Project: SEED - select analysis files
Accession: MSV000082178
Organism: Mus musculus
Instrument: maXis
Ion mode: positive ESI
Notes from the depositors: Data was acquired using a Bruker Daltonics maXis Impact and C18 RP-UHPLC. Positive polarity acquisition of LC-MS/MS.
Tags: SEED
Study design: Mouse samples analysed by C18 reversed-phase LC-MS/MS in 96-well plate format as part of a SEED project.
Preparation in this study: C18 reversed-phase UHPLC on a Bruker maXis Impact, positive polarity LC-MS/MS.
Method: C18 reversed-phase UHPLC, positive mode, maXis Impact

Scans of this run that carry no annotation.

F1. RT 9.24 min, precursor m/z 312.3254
88.0760 12
312.3255 100

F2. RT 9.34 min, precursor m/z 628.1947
73.0481 11
149.0442 7
167.0557 8
223.0625 64
224.0639 14
225.0417 29
266.9976 8
281.0511 12
285.0092 44
286.0097 9
297.0805 10
299.0607 59
300.0616 13
301.0593 9
355.0695 100
356.0697 33
357.0678 19
359.0288 26
360.0280 8
371.0998 24
372.1014 11
429.0873 9

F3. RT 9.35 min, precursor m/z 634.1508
223.0598 25
224.0626 26
225.0561 27
226.0551 17
285.0069 13
286.0117 14
287.0033 25
288.0063 17
299.0618 22
300.0642 23
301.0584 36
302.0569 20
355.0669 21
356.0677 35
357.0682 72
358.0651 54
359.0285 12
359.0648 24
362.0281 14
373.1014 19
374.1007 21
634.1496 100

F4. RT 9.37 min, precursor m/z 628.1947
73.0468 10
91.0568 9
149.0445 7
167.0542 9
223.0625 60
224.0629 10
225.0429 31
266.9962 10
281.0500 15
285.0079 42
286.0101 7
297.0842 11
299.0612 57
300.0619 14
301.0583 9
355.0690 100
356.0700 38
357.0676 18
359.0282 32
371.0995 19
372.0984 10
429.0903 11

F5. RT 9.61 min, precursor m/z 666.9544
87.0434 100

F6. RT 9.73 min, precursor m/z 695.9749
87.0444 100
175.1307 28
203.1272 35
675.4482 23

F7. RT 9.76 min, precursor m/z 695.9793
87.0436 100
88.0483 23
117.0925 19
145.0863 19
203.1275 17

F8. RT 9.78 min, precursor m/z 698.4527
87.0435 18
175.1326 4
203.1276 6
209.1230 5
261.1620 4
698.4543 100

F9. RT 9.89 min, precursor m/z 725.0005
87.0450 100
203.1283 21

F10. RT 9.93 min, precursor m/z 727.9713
87.0439 27
200.1213 6
203.1242 10
261.1759 5
704.4669 6
727.9749 100

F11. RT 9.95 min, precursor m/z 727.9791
87.0456 30
203.1257 13
704.4781 8
725.5013 8
727.9711 100

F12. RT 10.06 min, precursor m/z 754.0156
87.0450 100
145.0836 23
203.1264 63
